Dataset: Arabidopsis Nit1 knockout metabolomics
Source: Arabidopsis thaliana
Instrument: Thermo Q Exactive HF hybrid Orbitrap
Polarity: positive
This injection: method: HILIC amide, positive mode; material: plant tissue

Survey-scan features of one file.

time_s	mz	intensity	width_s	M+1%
445	319.079	1.6e6	3	-
445	218.046	1.1e6	3	-
446	553.180	4.1e6	3	24
446	244.079	3.2e6	5	11
446	246.020	2.7e6	3	-
446	291.167	2.5e6	8	-
446	405.116	2.3e6	4	25
446	242.043	2.3e6	6	-
446	332.134	2.2e6	9	14
446	359.086	2.2e6	2	14
446	537.206	1.2e6	2	-
446	350.086	1.1e6	3	-
446	208.064	1.1e6	3	-
446	145.050	3.8e6	11	8
446	85.029	2.5e6	9	5
446	116.071	2.3e6	3	-
446	127.039	2.2e6	12	-
446	263.143	2.0e6	2	8
446	319.140	1.7e6	3	16
446	353.171	1.3e6	4	-
446	84.045	1.2e6	7	-
446	124.087	3.3e6	2	-
446	130.050	1.4e6	3	-
446	163.060	1.3e6	11	-
447	198.097	5.6e6	12	-
447	383.116	1.9e6	3	-
447	356.157	1.5e6	3	17
447	201.171	4.1e6	2	12
447	283.133	1.4e6	3	8
448	236.057	6.9e6	3	8
448	72.045	5.2e6	2	-
448	274.013	3.1e6	3	-
448	289.986	1.4e6	2	-
448	134.081	3.1e6	5	-
448	394.201	2.0e6	2	-
448	249.037	1.7e6	8	-
448	240.134	1.4e6	3	-
448	432.157	1.2e6	2	-
448	397.166	1.1e6	2	-
449	349.090	4.1e6	3	-
449	334.180	2.3e6	3	11
449	323.074	1.2e6	3	-
449	339.048	3.2e6	2	15
449	333.116	1.7e6	2	-
449	100.076	4.8e6	3	-
450	231.116	8.8e6	9	11
450	277.122	4.1e6	3	14
450	147.090	2.7e6	3	-
450	199.181	2.4e6	2	-
450	286.150	2.9e6	5	13
450	404.156	2.8e6	2	21
450	314.145	2.4e6	4	11
450	284.062	2.4e6	3	-
450	553.180	2.2e6	2	-
450	85.029	2.2e6	3	-
450	310.129	1.8e6	2	-
450	237.087	1.7e6	2	-
450	188.128	1.3e6	4	-
450	162.022	1.1e6	5	-
451	353.171	7.7e6	3	16
451	240.127	7.3e6	3	10
451	490.028	6.0e6	3	16
451	142.069	4.5e6	2	-
451	246.134	4.1e6	2	11
451	410.071	2.8e6	2	13
451	149.063	2.3e6	3	4
451	204.087	2.2e6	3	-
451	96.081	2.2e6	2	-
451	196.064	2.1e6	3	-
451	394.097	2.0e6	3	-
451	474.054	2.0e6	3	15
451	497.130	1.9e6	2	16
451	97.089	1.7e6	2	-
451	339.093	1.6e6	2	11
451	515.224	1.5e6	2	-
451	219.134	1.4e6	3	-
451	472.200	1.2e6	3	-
451	378.140	3.4e6	2	17
451	158.081	2.4e6	3	-
451	192.051	1.7e6	3	6
451	199.060	1.1e6	3	-
452	299.056	7.2e6	2	-
452	280.176	4.9e6	3	14
452	220.064	2.2e6	2	-
452	217.119	1.6e6	2	-
452	148.097	1.5e6	9	-
452	102.055	1.3e6	3	-
452	120.066	1.1e6	3	-
452	98.060	8.3e6	2	5
452	233.025	7.7e6	2	8
452	399.069	6.1e6	2	17
452	391.127	4.5e6	2	-
452	307.079	4.4e6	2	-
452	383.095	4.2e6	2	19
452	375.153	3.5e6	1	17
452	349.090	2.4e6	2	-
452	335.074	2.4e6	2	-
452	537.206	1.8e6	2	34
452	249.037	1.6e6	2	-
452	136.079	1.5e6	2	-
452	165.055	1.2e6	2	-
452	527.180	1.2e6	2	21
452	512.010	1.1e6	2	24
453	217.051	8.2e6	2	6
453	250.015	6.1e6	1	-
453	236.132	4.6e6	3	9
453	333.116	2.2e6	2	-
453	184.058	1.5e6	2	-
453	146.165	1.5e6	2	-
453	321.037	1.4e6	2	-
453	185.165	1.1e6	2	-
453	291.105	7.9e6	2	13
453	233.063	5.4e6	2	-
453	496.035	1.5e6	2	-
454	154.095	3.1e6	2	-
454	72.081	9.7e6	3	4
454	64.016	4.4e6	1	-
454	162.050	9.5e6	2	6
454	362.071	5.2e6	2	15
454	158.964	4.0e6	2	-
454	324.010	2.5e6	2	10
454	391.998	1.4e6	2	-
454	268.962	1.2e6	3	-
454	617.995	1.2e6	2	-
454	348.055	1.1e6	2	-
454	294.939	1.1e6	2	-
455	160.035	6.5e6	3	7
455	132.048	4.7e6	2	-
455	550.007	4.2e6	3	20
455	236.072	3.1e6	6	9
455	184.040	2.2e6	3	6
456	187.113	9.3e6	2	6
456	177.156	5.6e6	2	-
456	182.061	2.3e6	4	-
456	200.975	2.1e6	3	-
456	225.035	1.9e6	7	-
456	242.985	1.8e6	3	-
456	200.018	1.6e6	3	-
456	174.014	1.4e6	3	-
456	150.998	1.2e6	3	-
456	221.003	8.4e6	4	7
456	178.993	7.8e6	4	5
456	64.016	7.5e6	4	-
456	319.100	6.2e6	4	12
456	468.004	5.6e6	4	-
456	138.053	4.2e6	2	-
456	114.037	3.2e6	7	-
456	274.090	3.1e6	3	11
456	497.994	2.2e6	7	17
456	366.066	2.1e6	6	-
456	347.095	2.0e6	6	-
456	218.028	2.0e6	6	-
456	195.024	1.9e6	4	-
456	205.068	1.8e6	6	-
456	715.054	1.5e6	2	28
456	190.993	1.4e6	4	-
456	331.100	1.1e6	4	-
456	86.060	7.3e6	2	-
456	168.045	6.6e6	7	-
456	457.077	3.1e6	5	17
456	258.114	2.7e6	3	-
456	446.022	2.6e6	6	14
456	192.030	2.5e6	5	-
457	87.044	9.5e6	3	-
457	217.051	2.6e6	6	-
457	154.168	2.3e6	4	-
457	441.068	1.5e6	5	-
457	213.037	6.8e6	3	9
457	201.037	1.3e6	4	-
457	271.040	1.1e6	4	-
457	342.176	2.4e6	5	11
458	445.092	8.9e6	3	14
458	347.132	6.8e6	4	14
458	275.067	5.4e6	5	-
458	276.003	4.8e6	5	-
458	182.031	4.2e6	5	-
458	693.072	3.9e6	4	23
458	286.140	2.9e6	5	18
458	240.084	2.6e6	5	-
458	211.069	2.4e6	5	20
458	130.032	2.2e6	5	-
458	423.111	2.2e6	4	-
458	317.120	1.8e6	4	-
458	424.040	1.6e6	5	-
458	409.170	1.5e6	3	-
458	319.129	1.4e6	4	-
458	333.109	1.2e6	2	-
458	294.107	1.2e6	4	-
458	469.007	1.2e6	4	-
458	553.119	1.2e6	4	-
458	128.071	1.1e6	20	-
458	118.032	3.2e6	6	-
458	329.138	3.1e6	4	-
458	257.063	2.3e6	4	-
458	128.053	1.6e6	6	-
458	182.082	1.2e6	3	-
458	344.084	5.8e6	5	17
458	100.076	5.8e6	8	-
458	243.048	5.3e6	3	10
458	170.048	4.4e6	5	-
